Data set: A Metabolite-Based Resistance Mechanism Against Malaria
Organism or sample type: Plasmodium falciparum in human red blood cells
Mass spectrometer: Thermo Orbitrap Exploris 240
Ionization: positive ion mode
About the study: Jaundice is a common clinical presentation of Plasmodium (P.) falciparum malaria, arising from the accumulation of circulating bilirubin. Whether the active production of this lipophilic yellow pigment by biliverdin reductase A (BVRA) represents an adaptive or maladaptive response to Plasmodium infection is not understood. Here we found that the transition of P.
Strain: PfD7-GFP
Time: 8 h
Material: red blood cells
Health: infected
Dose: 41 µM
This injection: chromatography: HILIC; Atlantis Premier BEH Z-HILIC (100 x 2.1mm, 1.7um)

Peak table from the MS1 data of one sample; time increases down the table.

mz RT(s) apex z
892.4112 969 5.4e4 -
759.7021 969 5.2e4 -
762.2981 969 5.0e4 -
863.1606 969 4.5e4 -
846.4407 969 4.5e4 -
862.9592 969 4.0e4 -
721.2865 969 3.9e4 -
796.3147 970 5.8e4 -
894.4076 970 5.8e4 -
173.0781 970 5.4e4 -
800.5245 970 4.3e4 -
890.7057 971 3.0e5 -
802.3661 971 8.0e4 -
832.4859 971 7.8e4 -
892.4689 971 6.5e4 -
844.7745 971 6.5e4 -
838.0520 971 4.5e4 -
858.1712 971 3.8e4 -
890.7646 971 2.4e5 -
796.8425 971 1.1e5 -
842.8885 971 7.3e4 -
842.1100 971 5.6e4 -
894.1123 971 4.9e4 -
801.9988 971 3.9e4 -
186.9807 972 2.5e5 -
144.9566 972 1.6e5 -
846.0649 972 9.2e4 -
723.3835 972 9.1e4 -
757.5011 972 8.3e4 -
842.6659 972 7.1e4 -
842.4995 972 6.6e4 -
896.1361 972 4.9e4 -
893.5287 973 1.0e5 -
845.9651 973 9.3e4 -
843.1100 973 7.8e4 -
842.0552 973 7.4e4 -
846.8860 973 6.5e4 -
802.0502 973 6.5e4 -
893.9368 973 6.1e4 -
847.9978 973 5.2e4 -
803.4203 973 4.4e4 -
889.8812 973 4.2e4 -
797.5777 973 4.1e4 -
158.9611 973 4.0e4 -
797.1588 974 2.4e5 -
798.4740 974 6.0e4 -
800.2090 974 5.7e4 -
801.2097 974 5.3e4 -
838.7741 974 4.7e4 -
890.4691 975 1.4e5 -
892.0557 975 6.2e4 -
796.7380 975 5.7e4 -
143.1540 975 4.6e4 -
890.9999 976 1.6e5 -
843.5005 976 1.4e5 -
798.5790 976 6.9e4 -
891.7627 976 5.1e4 -
845.7187 976 4.2e4 -
322.2583 976 4.2e4 -
84.0442 976 4.0e4 -
799.3696 977 3.5e5 -
797.8419 977 8.5e4 -
721.1915 977 8.4e4 -
796.2128 977 6.6e4 -
758.6510 977 6.1e4 -
892.7623 977 4.9e4 -
762.2486 977 4.5e4 -
845.7744 977 4.1e4 -
841.6686 978 1.1e5 -
802.5235 978 8.2e4 -
842.6109 978 8.0e4 -
798.6317 978 6.1e4 -
273.2533 978 5.8e4 -
840.5530 978 5.2e4 -
797.6839 978 5.0e4 -
895.2926 978 4.7e4 -
846.5517 979 3.9e4 2
840.9452 979 3.9e4 -
851.3311 979 3.8e4 -
841.3337 980 3.5e5 -
723.2877 980 1.6e5 -
799.1060 980 1.4e5 -
893.0587 980 1.3e5 1
841.7237 980 8.0e4 -
856.9670 980 4.5e4 -
832.3430 981 1.1e5 -
844.3306 981 8.0e4 -
844.7207 981 7.6e4 -
233.6419 981 7.3e4 -
896.6428 981 6.7e4 -
843.2760 981 6.3e4 -
715.0600 981 5.6e4 -
162.9672 981 5.6e4 -
799.6336 982 1.3e5 -
840.9997 982 8.5e4 -
757.5515 982 6.9e4 -
759.1514 982 6.5e4 -
893.7048 982 6.3e4 -
714.9761 982 6.2e4 -
889.7631 982 5.0e4 -
896.3692 982 4.8e4 2
892.3524 982 4.6e4 -
893.2348 983 1.4e5 -
840.3868 983 8.3e4 -
723.4784 983 8.2e4 -
842.4977 983 7.6e4 -
893.6460 983 7.1e4 -
798.3157 983 6.1e4 -
832.5586 983 5.4e4 -
428.0361 983 3.9e4 -
796.8949 984 1.6e5 -
852.1643 984 6.3e4 -
794.6297 984 4.5e4 -
893.1172 985 1.3e5 -
798.9476 985 7.7e4 -
891.1779 985 7.5e4 -
844.2190 985 6.7e4 3
723.1915 985 6.2e4 -
844.4974 985 5.5e4 -
769.0590 985 4.1e4 -
799.4751 985 2.4e5 -
799.7373 985 8.6e4 -
892.5293 985 8.4e4 -
799.7900 985 7.9e4 -
840.2758 985 5.6e4 -
894.3514 985 5.2e4 -
840.2188 985 4.6e4 -
250.1773 985 3.8e4 -
841.4450 986 3.0e5 -
797.1061 986 2.7e5 -
843.4444 986 1.6e5 -
844.0557 986 8.9e4 2
846.8297 986 8.4e4 -
844.1653 986 7.5e4 -
842.9986 986 7.1e4 -
800.2079 986 6.9e4 -
846.9980 986 6.6e4 -
840.4444 986 5.3e4 2
863.1595 986 5.1e4 -
796.4742 986 5.0e4 -
217.1907 986 4.1e4 -
843.6118 987 2.0e5 -
843.8346 987 1.6e5 -
896.0594 987 7.8e4 -
842.8898 987 6.7e4 -
802.2091 987 5.3e4 -
759.7525 987 5.3e4 -
839.4406 987 4.5e4 -
844.7758 987 4.2e4 -
832.4855 987 4.2e4 -
841.2780 988 3.3e5 -
890.5877 988 2.1e5 -
797.2644 988 2.0e5 -
375.3211 988 1.5e5 -
841.0557 988 1.3e5 -
714.8924 988 1.2e5 -
74.0974 988 7.6e4 -
799.9443 988 7.2e4 -
848.1633 988 5.8e4 -
799.8381 988 5.5e4 -
846.5550 988 4.8e4 -
800.7372 988 4.3e4 -
798.1560 988 3.8e4 -
796.9478 989 2.2e5 -
759.3516 989 2.1e5 -
799.5803 989 1.4e5 -
757.1512 989 1.2e5 -
723.3829 989 1.2e5 -
896.5230 989 7.8e4 -
894.0557 989 7.0e4 -
844.4411 989 6.6e4 -
723.5265 989 5.8e4 -
892.4102 989 5.2e4 -
802.2589 990 5.2e4 -
194.9747 990 4.0e4 -
893.0000 991 1.3e5 1
845.8630 991 8.1e4 -
898.2314 991 7.1e4 -
892.9396 991 6.9e4 1
896.1381 991 6.8e4 -
796.3156 991 6.4e4 -
843.2226 991 6.1e4 -
840.4978 991 6.1e4 -
74.0977 991 5.7e4 -
801.4190 991 4.3e4 -
862.6632 991 3.9e4 -
841.3893 992 3.8e5 -
757.5017 992 9.0e4 -
844.3295 992 6.4e4 -
800.1555 992 6.4e4 -
846.8836 992 5.2e4 -
100.0755 992 4.3e4 -
124.0391 992 4.3e4 -
117.1384 992 4.0e4 -
893.3535 993 1.2e5 -
846.1639 993 1.1e5 1
779.9733 993 1.0e5 -
843.3892 993 9.4e4 3
842.1116 993 7.8e4 -
893.5873 993 7.1e4 -
616.1759 993 7.0e4 -
758.6998 993 7.0e4 -
844.6083 993 5.4e4 3
843.1661 993 5.3e4 -
182.9848 993 5.0e4 -
849.0519 993 4.4e4 -
842.7218 994 1.5e5 -
799.6861 994 1.1e5 -
798.6311 994 7.0e4 -
842.3318 994 6.9e4 -
893.7630 994 6.5e4 -
840.6095 994 5.4e4 -
838.7760 994 4.9e4 -
894.1737 994 4.8e4 -
896.8245 994 4.7e4 -
799.2645 995 2.5e5 -
890.9992 995 2.1e5 -
800.0506 995 7.4e4 -
798.4207 995 7.3e4 -
192.9759 995 5.5e4 -
805.8948 995 4.6e4 -
890.9414 996 1.9e5 -
757.4520 996 1.4e5 -
893.4114 996 1.0e5 -
721.3352 996 7.5e4 -
796.7901 996 6.7e4 -
800.3657 996 5.8e4 -
797.0535 997 2.6e5 -
759.8007 997 6.9e4 -
424.3627 997 4.6e4 -
144.0653 997 3.9e4 -
194.1172 998 3.5e5 -
132.1017 998 2.8e5 -
723.5250 998 9.0e4 -
859.3657 998 6.9e4 -
715.0590 998 4.1e4 -
760.6493 999 8.3e4 1
842.8881 999 7.8e4 -
844.7762 999 1.5e5 -
842.4428 999 1.1e5 -
291.9761 999 1.1e5 -
801.3134 999 8.3e4 -
894.4674 999 8.3e4 -
859.6658 1000 1.8e5 -
859.5653 1000 1.7e5 -
859.8658 1000 1.6e5 -
781.4238 1000 1.3e5 -
798.2089 1000 1.2e5 -
892.3526 1000 1.2e5 -
758.2487 1000 1.1e5 -
797.4227 1000 1.1e5 -
845.9417 1000 1.1e5 -
844.9996 1000 9.0e4 -
896.2146 1000 8.3e4 -
781.3322 1000 7.6e4 -
898.0579 1000 7.2e4 -
337.9690 1001 3.3e5 1
781.6061 1001 1.8e5 -
842.5547 1001 1.4e5 -
892.1144 1001 1.3e5 -
801.6813 1001 1.2e5 -
496.9079 1001 1.2e5 1
800.2103 1001 1.1e5 -
801.8384 1001 1.1e5 -
861.8630 1001 9.9e4 -
783.6936 1001 8.9e4 -
800.3156 1001 8.2e4 -
783.7853 1001 8.2e4 -
800.4722 1001 7.9e4 -
845.8294 1001 7.7e4 -
269.0104 1001 7.2e4 -
864.0579 1001 7.1e4 -
537.9345 1001 7.0e4 -
781.8797 1001 6.3e4 -
173.0405 1001 6.0e4 -
452.9504 1001 4.7e4 -
254.9865 1001 4.6e4 -
223.9886 1002 4.9e5 1
192.0615 1002 3.0e5 -
94.0449 1002 2.9e5 -
170.0464 1002 2.5e5 -
146.0296 1002 2.1e5 -
423.9544 1002 2.1e5 -
309.9741 1002 1.8e5 1
859.4654 1002 1.8e5 -
123.0401 1002 1.7e5 -
714.8092 1002 1.5e5 -
378.9954 1002 1.5e5 1
82.5369 1002 1.3e5 -
355.9795 1002 1.3e5 -
723.4317 1002 1.2e5 -
73.5317 1002 1.2e5 -
424.9551 1002 1.2e5 -
842.4989 1002 1.1e5 -
757.1002 1002 1.1e5 -
862.0633 1002 9.7e4 -
203.2227 1002 9.3e4 -
451.9491 1002 8.7e4 -
891.8822 1002 8.6e4 -
187.0561 1002 8.6e4 -
798.5779 1002 7.7e4 -
114.0034 1002 7.7e4 -
846.2193 1002 6.8e4 -
410.9227 1002 6.7e4 -
760.5003 1002 6.4e4 -
357.9768 1002 5.7e4 -
165.0506 1002 5.3e4 -
257.9391 1002 4.7e4 -
146.1650 1003 1.7e5 -
843.9988 1003 1.6e5 -
757.3513 1003 1.4e5 -
425.9513 1003 1.2e5 -
761.6981 1003 9.8e4 -
783.5118 1003 9.2e4 -
842.9448 1003 8.5e4 -
283.0258 1003 7.9e4 -
761.5482 1003 7.7e4 -
610.8880 1003 7.1e4 -
250.9602 1003 6.8e4 -
168.0503 1003 6.7e4 -
272.9413 1003 6.6e4 -
129.1020 1003 4.4e4 -
845.9953 1004 1.7e5 -
800.5784 1004 1.6e5 -
844.0550 1004 1.3e5 -
781.6976 1004 1.2e5 -
845.1641 1004 1.2e5 -
74.0953 1004 1.2e5 -
723.3357 1004 1.1e5 -
299.9632 1004 1.1e5 -
861.9619 1004 6.8e4 -
891.2327 1004 6.6e4 -
860.2648 1004 6.0e4 -
760.7512 1004 4.9e4 -
800.5259 1005 1.5e5 1
800.6310 1005 1.5e5 -
842.6103 1005 1.4e5 -
798.3156 1005 1.2e5 -
781.7882 1005 1.1e5 -
847.4426 1005 5.2e4 -
859.3636 1005 5.0e4 -
203.0064 1005 4.9e4 -
859.7656 1006 1.3e5 -
842.3869 1006 1.1e5 -
781.9712 1006 5.8e4 -
405.9563 1006 4.8e4 -
758.4994 1006 4.6e4 -
277.1579 1007 3.4e5 2
781.5151 1007 1.6e5 -
861.7619 1007 1.3e5 -
892.2354 1007 1.0e5 -
844.3295 1007 9.2e4 -
842.7767 1007 9.1e4 -
104.0704 1007 7.2e4 -
239.9663 1007 6.9e4 -
891.7619 1007 5.7e4 -
798.3682 1008 1.3e5 -
892.0573 1008 1.3e5 -
714.4751 1008 8.1e4 -
844.2194 1008 7.3e4 -
845.0540 1008 6.8e4 -
553.3085 1008 5.6e4 -
757.2507 1009 1.2e5 -
859.9662 1009 6.3e4 -
842.8330 1009 6.2e4 2
846.1082 1009 4.9e4 -
800.6838 1010 1.0e5 -
846.0634 1010 7.1e4 -
842.1653 1010 6.0e4 -
845.1107 1010 4.7e4 -
842.1108 1010 4.2e4 -
842.0005 1010 3.8e4 3
893.4697 1011 1.1e5 1
889.8207 1011 5.2e4 -
846.8867 1011 4.6e4 -
842.2211 1011 4.3e4 -
893.1166 1011 9.3e4 -
840.5528 1011 8.2e4 -
801.9474 1011 4.9e4 -
757.4016 1012 9.3e4 -
797.4223 1012 8.1e4 -
800.4193 1012 7.6e4 -
798.1041 1012 6.5e4 -
894.0547 1012 4.8e4 -
890.5301 1013 1.3e5 -
844.4414 1013 8.1e4 -
759.1502 1013 4.4e4 -
890.4108 1014 5.8e4 -
797.9474 1014 5.2e4 -
840.2756 1014 4.3e4 -
797.3698 1015 1.2e5 -
892.9386 1015 1.0e5 -
758.5499 1015 8.3e4 -
845.2219 1015 6.8e4 -
757.5524 1015 4.9e4 -
797.2642 1016 2.3e5 -
796.8425 1016 1.2e5 -
759.2018 1016 1.2e5 -
714.9761 1016 7.7e4 -
894.4095 1016 6.8e4 -
